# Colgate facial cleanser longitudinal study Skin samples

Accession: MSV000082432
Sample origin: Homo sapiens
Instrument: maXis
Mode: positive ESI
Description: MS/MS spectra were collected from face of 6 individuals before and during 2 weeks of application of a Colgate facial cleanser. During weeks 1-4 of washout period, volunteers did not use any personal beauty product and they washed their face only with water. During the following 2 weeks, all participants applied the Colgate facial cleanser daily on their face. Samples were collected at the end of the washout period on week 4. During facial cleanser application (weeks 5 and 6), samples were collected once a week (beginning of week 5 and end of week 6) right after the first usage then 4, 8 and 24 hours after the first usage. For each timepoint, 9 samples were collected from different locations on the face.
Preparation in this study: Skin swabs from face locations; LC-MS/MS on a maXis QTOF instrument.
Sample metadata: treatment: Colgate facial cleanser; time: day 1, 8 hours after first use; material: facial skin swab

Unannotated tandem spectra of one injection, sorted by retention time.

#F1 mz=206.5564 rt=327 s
M/Z, Relative
95.0851, 0.15
105.0334, 1.00
106.0323, 0.08
160.9877, 0.17
166.0911, 0.10

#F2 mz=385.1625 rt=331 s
M/Z, Relative
151.0948, 0.72
172.9509, 0.19
221.0825, 0.13
282.2799, 0.20
284.2850, 0.14
293.1800, 0.13
305.2672, 0.28
345.2122, 0.22
383.2425, 0.14
385.1611, 1.00

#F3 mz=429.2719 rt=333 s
M/Z, Relative
139.0517, 0.13
175.1458, 0.12
262.1462, 0.16
282.0604, 0.23
298.2780, 0.20
311.2185, 0.12
349.2953, 0.14
361.2052, 0.16
373.2196, 0.18
429.2679, 1.00

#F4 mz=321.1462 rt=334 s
M/Z, Relative
152.0863, 0.17
154.9790, 0.16
193.1592, 0.15
205.1178, 0.18
228.1949, 0.17
261.1371, 0.20
289.1740, 0.22
303.1902, 0.15
319.2263, 0.31
321.1442, 1.00

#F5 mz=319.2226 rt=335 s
M/Z, Relative
99.0511, 0.20
109.1014, 0.18
161.1351, 0.23
258.2700, 0.16
264.2357, 0.20
269.0443, 0.20
273.1847, 0.18
296.2019, 0.17
317.2068, 0.38
319.2195, 1.00

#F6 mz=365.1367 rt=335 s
M/Z, Relative
95.0860, 0.09
167.1395, 0.09
215.2057, 0.10
221.0418, 0.11
239.1906, 0.08
265.0420, 0.08
275.1501, 0.07
279.1573, 0.08
363.1919, 0.08
365.1361, 1.00

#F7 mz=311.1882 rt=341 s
M/Z, Relative
119.0853, 0.12
127.1447, 0.32
143.0024, 0.10
144.9963, 0.10
161.0057, 0.10
169.1213, 0.12
187.1399, 0.11
248.0445, 0.12
275.2014, 0.11
293.2101, 1.00

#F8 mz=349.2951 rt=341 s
M/Z, Relative
89.0614, 0.14
133.0889, 0.21
143.0679, 0.11
177.1145, 0.11
187.0908, 0.13
195.1219, 1.00
243.2308, 0.26
297.2533, 0.11
347.2229, 0.20
349.2987, 0.62

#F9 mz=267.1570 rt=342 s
M/Z, Relative
98.9922, 0.04
109.0997, 0.08
169.0877, 0.08
219.2103, 0.06
221.0695, 0.08
249.1510, 0.09
249.1831, 0.08
251.0918, 0.09
251.1994, 0.07
267.1559, 1.00

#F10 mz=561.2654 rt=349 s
M/Z, Relative
133.0897, 0.02
177.1106, 0.04
243.2298, 0.03
287.2572, 0.02
327.2005, 0.05
328.2002, 0.03
441.3160, 0.07
481.3703, 0.18
482.3759, 0.04
561.2649, 1.00

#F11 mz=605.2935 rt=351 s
M/Z, Relative
239.0893, 0.03
251.0631, 0.03
276.1344, 0.03
337.1032, 0.07
349.2288, 0.03
365.1375, 0.03
485.3449, 0.04
525.4008, 0.30
526.3987, 0.09
605.2912, 1.00

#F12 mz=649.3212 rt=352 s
M/Z, Relative
99.0854, 0.20
293.2041, 0.30
297.2380, 0.34
298.2411, 0.29
337.1010, 0.42
377.2056, 0.35
569.4330, 0.69
570.4274, 0.38
592.3898, 0.21
649.3212, 1.00

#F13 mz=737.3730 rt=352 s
M/Z, Relative
381.1705, 0.04
399.1796, 0.10
400.1844, 0.03
617.4244, 0.12
618.4213, 0.04
635.4296, 0.04
657.4856, 0.06
658.4816, 0.03
735.4298, 0.04
737.3706, 1.00

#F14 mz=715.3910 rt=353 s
M/Z, Relative
177.1220, 0.11
288.2066, 0.08
359.1820, 0.22
381.1701, 0.37
421.2215, 0.11
421.3410, 0.09
443.1989, 0.14
635.4321, 1.00
636.4318, 0.26
637.4279, 0.15

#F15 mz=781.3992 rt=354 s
M/Z, Relative
183.1429, 0.08
236.9610, 0.09
278.2139, 0.07
438.1963, 0.07
443.1262, 0.07
443.2106, 1.00
444.2044, 0.14
681.4739, 0.08
701.5071, 0.19
781.3961, 0.98

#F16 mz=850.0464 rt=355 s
M/Z, Relative
339.9390, 0.07
342.2698, 0.07
373.2050, 0.13
437.1845, 0.09
543.9617, 0.13
767.5093, 0.50
768.5175, 0.22
808.0002, 1.00
809.0024, 0.13
850.0443, 0.34

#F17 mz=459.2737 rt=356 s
M/Z, Relative
125.0988, 0.06
128.1488, 0.07
136.9255, 0.08
143.1035, 0.09
172.9457, 0.08
319.2854, 1.00
320.2878, 0.48
326.3034, 0.10
363.3137, 0.45
364.3115, 0.12

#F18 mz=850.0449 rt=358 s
M/Z, Relative
227.1962, 0.08
227.9372, 0.08
245.9337, 0.07
385.2963, 0.06
563.9693, 0.06
675.9879, 0.10
808.0043, 1.00
809.0015, 0.14
810.0135, 0.05
850.0457, 0.37

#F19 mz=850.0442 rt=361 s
M/Z, Relative
299.9301, 0.05
385.2844, 0.05
483.9510, 0.05
543.9565, 0.09
563.9690, 0.06
636.9568, 0.05
675.9790, 0.09
808.0013, 1.00
809.0005, 0.14
850.0450, 0.22

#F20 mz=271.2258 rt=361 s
M/Z, Relative
95.0843, 0.36
123.1265, 0.30
139.1146, 0.30
151.1475, 0.15
167.1391, 0.22
271.2294, 1.00

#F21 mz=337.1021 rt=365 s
M/Z, Relative
110.0990, 0.86
151.1076, 0.90
173.1536, 0.67
205.1262, 1.00
235.2403, 0.82
261.1779, 0.66
261.2165, 0.66
295.2111, 0.62
311.2429, 0.95
321.2139, 0.72

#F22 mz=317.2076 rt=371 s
M/Z, Relative
149.0636, 0.15
217.2043, 0.05
245.0749, 0.02
257.9748, 0.02
263.7322, 0.01
301.0853, 0.04
317.2076, 1.00

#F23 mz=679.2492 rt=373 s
M/Z, Relative
125.0966, 0.12
184.0765, 0.18
253.0479, 0.10
311.3204, 0.10
329.2050, 0.13
337.1030, 0.27
338.1024, 0.16
365.1331, 1.00
507.3590, 0.10
676.4598, 0.10

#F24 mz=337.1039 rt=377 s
M/Z, Relative
133.0856, 0.09
250.1453, 0.06
273.1160, 0.08
291.1039, 0.06
309.1191, 0.08
314.1610, 0.10
335.1887, 0.08
335.2127, 0.12
335.2582, 0.07
337.1029, 1.00

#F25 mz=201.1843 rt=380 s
M/Z, Relative
89.0589, 0.12
111.0806, 0.08
177.9554, 0.07
183.0562, 0.07
201.1824, 1.00

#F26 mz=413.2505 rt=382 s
M/Z, Relative
109.1029, 0.02
151.0926, 0.09
301.1394, 0.02
310.2722, 0.02
333.2978, 0.30
334.3067, 0.02
355.2381, 0.02
411.0804, 0.03
411.3549, 0.03
413.2496, 1.00

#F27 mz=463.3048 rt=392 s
M/Z, Relative
99.1122, 0.06
133.0871, 0.05
161.1381, 0.07
189.1253, 0.05
199.1660, 0.05
325.2828, 0.07
423.1954, 0.05
461.2590, 0.05
461.3057, 0.09
463.3022, 1.00

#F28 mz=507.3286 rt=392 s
M/Z, Relative
139.1137, 0.11
181.2003, 0.09
233.1543, 0.11
235.1683, 0.10
277.2203, 0.10
309.2784, 0.10
329.1426, 0.10
489.3287, 0.11
505.3183, 0.20
507.3269, 1.00

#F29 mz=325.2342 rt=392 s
M/Z, Relative
96.0482, 0.02
109.0952, 0.02
122.1029, 0.02
161.1380, 0.02
277.2139, 0.03
285.2767, 0.04
293.2101, 0.06
307.2212, 0.03
307.2710, 0.03
325.2337, 1.00

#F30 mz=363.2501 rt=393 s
M/Z, Relative
105.0529, 0.02
109.0977, 0.02
195.1196, 0.02
255.1243, 0.02
262.1493, 0.02
277.1777, 0.02
303.0272, 0.02
303.2504, 0.04
323.2591, 0.02
363.2478, 1.00

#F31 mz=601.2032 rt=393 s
M/Z, Relative
149.0577, 0.03
233.0779, 0.05
307.2335, 0.03
309.2885, 0.03
330.3426, 0.03
381.0918, 0.09
382.0913, 0.03
479.1692, 0.11
581.3853, 0.04
601.2029, 1.00

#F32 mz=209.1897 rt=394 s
M/Z, Relative
93.0675, 0.08
95.0846, 0.13
109.0990, 0.07
153.1505, 0.06
185.0497, 0.05
191.1780, 0.16
192.1841, 0.06
195.0973, 0.02
198.1760, 0.02
209.1876, 1.00

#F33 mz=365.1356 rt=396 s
M/Z, Relative
175.1080, 0.08
181.0827, 0.06
195.0989, 0.07
195.1205, 0.05
203.1770, 0.05
251.1833, 0.06
331.2327, 0.05
345.0270, 0.06
363.2477, 0.46
365.1346, 1.00

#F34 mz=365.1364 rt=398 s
M/Z, Relative
121.1006, 0.12
133.0837, 0.12
149.0598, 0.10
171.1138, 0.10
226.2177, 0.11
306.1952, 0.11
319.1567, 0.10
363.2116, 0.09
363.2474, 0.17
365.1326, 1.00

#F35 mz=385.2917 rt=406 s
M/Z, Relative
107.0721, 0.20
148.9895, 0.21
187.0407, 0.16
193.1037, 0.17
201.1516, 0.21
239.2517, 0.15
324.3263, 0.26
325.3344, 0.18
383.3415, 0.23
385.2859, 1.00

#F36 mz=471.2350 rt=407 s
M/Z, Relative
89.0571, 0.05
133.0877, 0.08
169.0157, 0.03
195.1227, 0.24
391.3410, 0.22
392.3425, 0.08
451.2483, 0.03
453.3403, 0.03
469.3375, 0.03
471.2369, 1.00

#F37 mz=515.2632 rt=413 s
M/Z, Relative
177.1114, 0.03
187.1462, 0.03
435.3012, 0.03
435.3649, 0.23
436.3716, 0.05
453.3259, 0.03
512.3681, 0.03
513.3575, 0.05
513.4025, 0.03
515.2599, 1.00

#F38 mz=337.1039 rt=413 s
M/Z, Relative
125.1341, 0.05
127.0826, 0.08
189.1295, 0.08
205.0987, 0.05
242.0622, 0.05
301.2848, 0.06
319.1045, 0.06
319.2692, 0.05
321.2759, 0.05
337.1026, 1.00

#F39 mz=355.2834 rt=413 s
M/Z, Relative
123.0830, 0.10
125.1275, 0.07
127.1465, 0.09
133.0982, 0.09
245.2215, 0.07
283.1801, 0.08
295.2039, 0.09
298.2492, 0.07
302.0869, 0.08
355.2785, 1.00

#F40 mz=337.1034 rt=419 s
M/Z, Relative
189.0113, 0.05
193.1252, 0.11
194.1355, 0.04
219.2070, 0.04
226.2295, 0.05
291.1863, 0.07
294.2128, 0.04
335.2193, 0.05
335.3377, 0.05
337.1051, 1.00

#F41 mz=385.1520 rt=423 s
M/Z, Relative
175.1110, 0.16
257.2296, 0.15
261.2478, 0.16
273.0265, 1.00
274.0385, 0.15
291.0327, 0.15
368.3841, 0.16
383.2770, 0.58
383.3252, 0.22
385.1490, 0.56

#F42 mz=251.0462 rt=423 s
M/Z, Relative
94.9058, 0.09
97.1012, 0.08
123.1141, 0.09
191.0642, 0.06
193.1967, 0.10
249.2255, 0.08
251.0478, 1.00

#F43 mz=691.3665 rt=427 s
M/Z, Relative
133.0792, 0.02
141.1641, 0.02
347.2513, 0.05
365.2734, 0.03
571.4216, 0.11
611.4808, 0.07
612.4762, 0.03
688.4559, 0.03
689.4523, 0.05
691.3725, 1.00

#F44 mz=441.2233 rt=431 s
M/Z, Relative
140.0652, 0.04
151.0978, 0.13
281.1875, 0.03
283.1776, 0.03
424.3401, 0.03
425.3319, 0.04
438.2874, 0.05
439.3195, 0.05
439.3465, 0.05
441.2257, 1.00

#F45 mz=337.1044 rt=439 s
M/Z, Relative
111.1195, 0.03
179.1472, 0.03
193.1265, 0.03
213.1187, 0.03
285.0461, 0.03
316.2749, 0.04
335.1802, 0.05
335.2209, 0.03
335.2526, 0.12
337.1042, 1.00

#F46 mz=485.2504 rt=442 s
M/Z, Relative
89.0590, 0.16
95.0872, 0.08
177.1594, 0.05
195.1251, 0.22
243.2258, 0.05
325.2054, 0.06
405.3564, 1.00
406.3616, 0.22
483.3843, 0.07
485.2537, 0.39

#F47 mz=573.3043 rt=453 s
M/Z, Relative
113.1307, 0.12
124.1207, 0.13
134.0840, 0.14
221.1379, 0.22
283.1702, 0.36
493.4142, 1.00
494.4105, 0.53
518.4583, 0.12
554.4698, 0.15
573.3066, 0.54

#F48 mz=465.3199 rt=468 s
M/Z, Relative
89.0608, 0.07
133.0871, 0.22
188.1012, 0.06
209.1297, 0.05
313.3034, 0.05
406.1840, 0.07
407.3269, 0.36
407.9702, 0.06
408.3318, 0.10
465.3211, 1.00

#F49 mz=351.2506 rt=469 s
M/Z, Relative
117.0687, 0.02
123.0711, 0.02
205.1162, 0.03
205.1935, 0.02
311.3391, 0.02
331.2997, 0.02
349.1564, 0.03
349.1943, 0.02
349.2680, 0.13
351.2488, 1.00

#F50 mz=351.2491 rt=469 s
M/Z, Relative
123.1151, 0.03
167.1432, 0.03
199.1668, 0.03
223.1527, 0.02
230.1468, 0.02
253.2477, 0.02
335.2976, 0.02
349.2126, 0.04
349.2712, 0.25
351.2479, 1.00

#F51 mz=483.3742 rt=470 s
M/Z, Relative
85.0293, 0.02
97.0989, 0.02
217.1534, 0.02
227.1304, 0.02
248.1719, 0.02
249.9958, 0.02
409.3366, 0.02
481.2939, 0.02
481.3575, 0.18
483.3776, 1.00

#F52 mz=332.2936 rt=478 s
M/Z, Relative
95.0874, 0.15
135.1173, 0.15
163.1472, 0.20
168.1483, 0.29
203.1814, 0.14
222.1831, 0.15
248.2039, 0.17
250.2107, 0.25
255.1178, 0.18
332.2908, 1.00

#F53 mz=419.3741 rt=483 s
M/Z, Relative
115.0779, 0.16
133.0890, 0.40
169.1968, 0.14
177.1102, 0.14
195.1212, 1.00
197.1264, 0.13
241.1560, 0.16
253.0945, 0.11
285.2711, 0.30
363.3016, 0.13

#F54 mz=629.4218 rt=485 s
M/Z, Relative
117.0927, 0.03
279.2492, 0.02
283.2637, 0.02
319.1446, 0.02
363.1636, 0.05
559.3688, 0.02
571.4186, 0.09
572.4167, 0.03
627.4373, 0.02
629.4247, 1.00

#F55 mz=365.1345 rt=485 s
M/Z, Relative
149.0260, 0.11
169.0830, 0.10
203.1039, 0.12
248.1396, 0.14
264.2620, 0.13
305.2422, 0.11
349.3255, 0.11
363.1825, 0.12
363.2519, 0.11
365.1397, 1.00

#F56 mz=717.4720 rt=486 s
M/Z, Relative
115.0756, 0.25
136.0810, 0.25
183.1386, 0.39
185.1535, 0.26
231.2003, 0.23
265.0975, 0.23
293.1347, 0.26
329.1855, 0.25
353.3056, 0.33
717.4722, 1.00

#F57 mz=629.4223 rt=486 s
M/Z, Relative
205.1578, 0.03
213.1692, 0.05
277.2250, 0.03
278.2155, 0.03
313.2770, 0.04
363.1650, 0.15
571.4156, 0.09
572.4183, 0.07
627.5027, 0.03
629.4241, 1.00

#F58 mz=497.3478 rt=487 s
M/Z, Relative
127.0728, 0.02
133.0818, 0.02
177.1118, 0.03
179.1063, 0.02
203.1286, 0.02
439.3368, 0.02
459.3210, 0.02
495.3572, 0.04
495.5789, 0.02
497.3453, 1.00

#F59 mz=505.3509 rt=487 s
M/Z, Relative
89.0565, 0.10
117.0886, 0.08
142.1614, 0.07
205.0906, 0.10
231.0965, 0.06
314.2969, 0.07
323.2193, 0.06
421.2423, 0.07
503.2641, 0.08
505.3447, 1.00

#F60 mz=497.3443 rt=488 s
M/Z, Relative
221.1391, 0.08
237.1875, 0.07
245.1489, 0.07
255.2710, 0.07
267.2610, 0.09
314.2467, 0.09
409.3070, 0.07
494.3511, 0.10
495.3652, 0.28
497.3434, 1.00

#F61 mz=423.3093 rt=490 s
M/Z, Relative
95.0816, 0.94
121.1075, 0.83
137.1335, 0.71
149.0598, 1.00
153.1306, 0.89
175.0707, 0.74
199.1062, 0.96
387.3619, 0.68
407.3659, 0.96
421.1928, 0.85

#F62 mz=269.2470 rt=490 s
M/Z, Relative
97.1036, 0.18
99.0821, 0.10
111.0760, 0.10
125.0950, 0.13
158.1247, 0.10
171.1399, 0.12
219.2121, 0.40
237.2189, 1.00
238.2256, 0.13
269.2444, 0.90

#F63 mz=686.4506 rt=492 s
M/Z, Relative
117.0898, 0.46
175.1378, 0.28
233.1754, 0.30
289.1470, 0.22
291.2228, 0.33
339.2963, 0.29
385.3897, 0.24
389.2318, 0.30
683.5048, 0.27
686.4567, 1.00

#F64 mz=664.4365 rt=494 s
M/Z, Relative
95.0459, 0.23
111.1172, 0.28
251.1267, 0.33
268.1317, 0.22
311.2914, 0.26
372.2595, 0.24
465.1998, 0.23
661.4321, 0.48
662.3387, 0.25
664.4385, 1.00

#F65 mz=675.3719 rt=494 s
M/Z, Relative
134.0816, 0.08
282.2694, 0.08
291.2095, 0.09
371.2438, 0.08
420.4219, 0.08
555.4284, 0.13
595.4921, 0.10
660.6835, 0.08
673.4547, 0.25
675.3702, 1.00

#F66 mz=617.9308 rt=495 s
M/Z, Relative
133.0840, 0.24
177.1102, 0.23
232.1302, 0.18
377.2122, 0.17
421.2405, 0.16
609.4174, 0.18
609.9249, 0.20
615.4326, 0.19
615.4855, 0.21
617.9324, 1.00

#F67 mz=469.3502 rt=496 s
M/Z, Relative
177.0843, 0.12
179.1816, 0.13
227.1824, 0.12
233.1539, 0.12
275.2026, 0.11
378.9417, 0.10
451.3275, 0.12
467.3407, 0.13
467.3813, 0.11
469.3492, 1.00

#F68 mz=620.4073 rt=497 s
M/Z, Relative
87.0433, 1.00
149.0799, 0.57
189.1319, 0.64
195.1010, 0.64
281.1795, 0.67
309.2077, 0.57
311.2838, 0.60
337.2685, 0.59
351.9607, 0.74
475.9924, 0.72

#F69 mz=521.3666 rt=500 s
M/Z, Relative
89.0577, 0.65
133.0858, 1.00
199.1226, 0.38
265.1616, 0.49
298.1664, 0.50
377.2111, 0.36
385.2595, 0.34
395.2288, 0.39
421.2418, 0.53
519.3811, 0.44

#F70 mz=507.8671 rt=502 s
M/Z, Relative
95.0850, 0.68
105.0326, 0.58
235.0995, 0.63
254.1468, 0.72
274.1327, 0.61
341.3496, 0.95
379.3274, 0.62
459.2833, 0.63
481.2513, 0.59
505.3316, 1.00

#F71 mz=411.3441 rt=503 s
M/Z, Relative
95.0815, 0.02
97.1040, 0.02
109.1031, 0.04
128.0658, 0.02
195.1773, 0.03
215.1329, 0.02
303.2363, 0.03
353.1974, 0.02
409.3117, 0.03
411.3440, 1.00

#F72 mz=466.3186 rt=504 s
M/Z, Relative
89.0612, 0.28
123.0413, 0.24
133.0876, 0.23
200.2041, 0.25
247.0961, 0.26
281.2516, 0.29
385.3669, 0.34
425.4156, 0.26
456.8415, 0.23
466.3135, 1.00

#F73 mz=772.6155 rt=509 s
M/Z, Relative
117.0892, 0.09
133.0872, 0.09
177.1139, 0.11
184.0664, 0.08
185.0761, 0.11
239.1445, 0.11
491.2568, 0.09
711.5707, 0.12
755.5908, 0.14
772.6100, 1.00

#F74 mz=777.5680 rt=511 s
M/Z, Relative
184.0731, 0.55
243.1807, 0.24
321.2017, 0.22
423.3174, 0.23
693.9990, 0.22
694.0475, 0.22
736.0482, 0.33
774.5609, 0.26
775.5517, 0.91
777.5661, 1.00

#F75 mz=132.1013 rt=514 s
M/Z, Relative
86.0962, 0.48
121.9674, 0.32
132.1032, 1.00

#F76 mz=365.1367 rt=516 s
M/Z, Relative
169.0546, 0.11
217.1937, 0.06
219.0861, 0.04
243.1046, 0.06
307.1509, 0.07
329.1722, 0.05
363.1564, 0.05
363.2077, 0.10
363.2970, 0.08
365.1391, 1.00

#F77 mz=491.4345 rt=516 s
M/Z, Relative
89.0625, 0.16
97.0999, 0.11
118.0954, 0.11
239.1485, 0.26
429.3647, 0.12
451.3552, 0.34
452.3573, 0.15
459.3968, 0.11
489.3465, 0.20
491.4311, 1.00

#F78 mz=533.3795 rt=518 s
M/Z, Relative
80.9458, 0.06
83.0903, 0.06
223.0544, 0.06
236.1393, 0.06
263.2425, 0.06
278.2505, 0.05
280.2642, 0.06
296.2544, 0.09
531.3903, 0.08
533.3806, 1.00

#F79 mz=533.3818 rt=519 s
M/Z, Relative
91.0565, 0.37
135.1142, 0.30
164.0931, 0.25
213.1827, 0.30
229.2054, 0.28
257.2092, 0.44
275.1251, 0.37
296.2612, 0.42
531.3768, 0.45
533.3818, 1.00

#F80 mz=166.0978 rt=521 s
M/Z, Relative
125.0887, 0.22
147.0395, 0.20
166.1008, 1.00

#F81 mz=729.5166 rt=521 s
M/Z, Relative
107.0852, 0.04
188.1181, 0.04
191.1208, 0.05
223.0767, 0.04
365.1250, 0.04
388.1644, 0.04
401.2256, 0.04
406.2580, 0.04
510.3433, 0.04
729.5150, 1.00

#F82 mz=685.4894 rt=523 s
M/Z, Relative
200.1621, 0.05
282.2745, 0.09
299.0576, 0.06
300.2848, 0.05
311.3012, 0.06
346.2280, 0.05
371.1279, 0.05
404.2432, 0.06
683.5719, 0.08
685.4836, 1.00

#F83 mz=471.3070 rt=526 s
M/Z, Relative
120.0807, 0.60
125.0951, 0.61
129.0570, 0.84
159.1433, 0.76
217.1605, 0.64
227.2228, 0.78
263.1247, 0.65
270.2849, 1.00
283.1031, 0.69
469.4443, 0.66

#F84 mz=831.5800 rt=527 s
M/Z, Relative
101.0977, 0.01
115.0740, 0.01
203.1270, 0.02
515.3809, 0.01
603.4225, 0.01
631.4000, 0.02
827.6891, 0.01
829.5925, 0.01
829.6840, 0.01
831.5782, 1.00

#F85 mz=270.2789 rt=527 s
M/Z, Relative
104.0324, 0.11
123.1185, 0.08
161.0865, 0.08
167.1409, 0.11
195.1062, 0.07
209.1809, 0.11
217.1910, 0.09
225.1813, 0.08
250.1844, 0.09
270.2750, 1.00

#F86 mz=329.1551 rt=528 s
M/Z, Relative
127.1086, 0.91
141.0884, 0.73
151.0733, 0.97
165.1116, 0.57
181.1207, 0.72
252.9970, 0.76
291.1892, 1.00
292.1830, 0.58
313.2014, 0.80
327.2512, 0.61

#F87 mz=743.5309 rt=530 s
M/Z, Relative
87.0411, 0.03
131.0373, 0.02
171.1423, 0.02
203.1281, 0.03
291.2144, 0.02
320.3441, 0.02
503.0986, 0.02
543.3438, 0.02
741.5146, 0.04
743.5284, 1.00

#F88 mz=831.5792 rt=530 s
M/Z, Relative
101.0926, 0.12
117.0922, 0.18
167.1134, 0.10
175.1294, 0.14
176.1379, 0.09
233.1627, 0.10
261.1660, 0.11
828.5675, 0.09
829.5741, 0.20
831.5818, 1.00

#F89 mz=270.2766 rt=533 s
M/Z, Relative
109.0621, 0.09
113.0653, 0.12
123.1172, 0.10
182.0930, 0.06
188.0443, 0.07
223.1977, 0.07
229.2166, 0.07
243.1879, 0.08
270.2758, 1.00

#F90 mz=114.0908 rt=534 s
M/Z, Relative
113.1128, 0.08
114.0910, 1.00
114.2446, 0.03
114.5478, 0.02

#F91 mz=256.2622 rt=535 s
M/Z, Relative
97.0600, 0.23
256.2596, 1.00

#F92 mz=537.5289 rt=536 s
M/Z, Relative
253.0379, 0.15
282.2786, 1.00
283.2772, 0.24
299.3028, 0.23
309.1065, 0.16
365.1680, 0.36
477.2960, 0.32
478.2967, 0.29
535.4881, 0.26
537.5328, 0.87

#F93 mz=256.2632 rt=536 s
M/Z, Relative
201.1669, 0.17
237.1120, 0.23
239.2280, 0.15
256.2669, 1.00

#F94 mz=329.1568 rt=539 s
M/Z, Relative
179.1039, 0.16
195.1408, 0.21
213.1654, 0.13
217.1194, 0.16
271.1473, 0.13
293.2071, 0.13
295.1913, 0.15
307.2069, 0.14
310.2685, 0.16
329.1578, 1.00

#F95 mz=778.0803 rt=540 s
M/Z, Relative
87.0442, 0.42
117.0923, 0.21
203.1268, 0.17
227.2001, 1.00
281.2455, 0.16
359.2711, 0.16
693.9907, 0.62
694.9904, 0.22
736.0458, 0.17
778.0760, 0.16

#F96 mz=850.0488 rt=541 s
M/Z, Relative
117.0878, 0.06
543.9521, 0.06
563.9623, 0.05
675.9858, 0.17
808.0009, 1.00
809.0032, 0.10
810.0085, 0.04
850.0523, 0.42

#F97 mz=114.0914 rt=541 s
M/Z, Relative
97.0648, 0.13
114.0923, 1.00

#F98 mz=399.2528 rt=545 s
M/Z, Relative
123.1172, 0.37
125.0954, 0.33
133.0514, 0.34
134.0943, 0.38
179.1456, 0.26
183.0999, 0.35
199.0705, 0.53
282.1729, 0.26
299.1632, 1.00
300.1702, 0.35

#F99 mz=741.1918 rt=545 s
M/Z, Relative
117.0923, 0.18
239.0953, 0.23
299.0590, 1.00
300.0621, 0.21
355.0676, 0.24
359.0251, 0.26
429.0885, 0.55
431.0816, 0.23
503.1044, 0.45
504.1022, 0.22

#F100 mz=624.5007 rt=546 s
M/Z, Relative
308.2174, 0.04
475.9952, 0.05
477.9931, 0.05
622.0270, 1.00
624.4918, 0.11
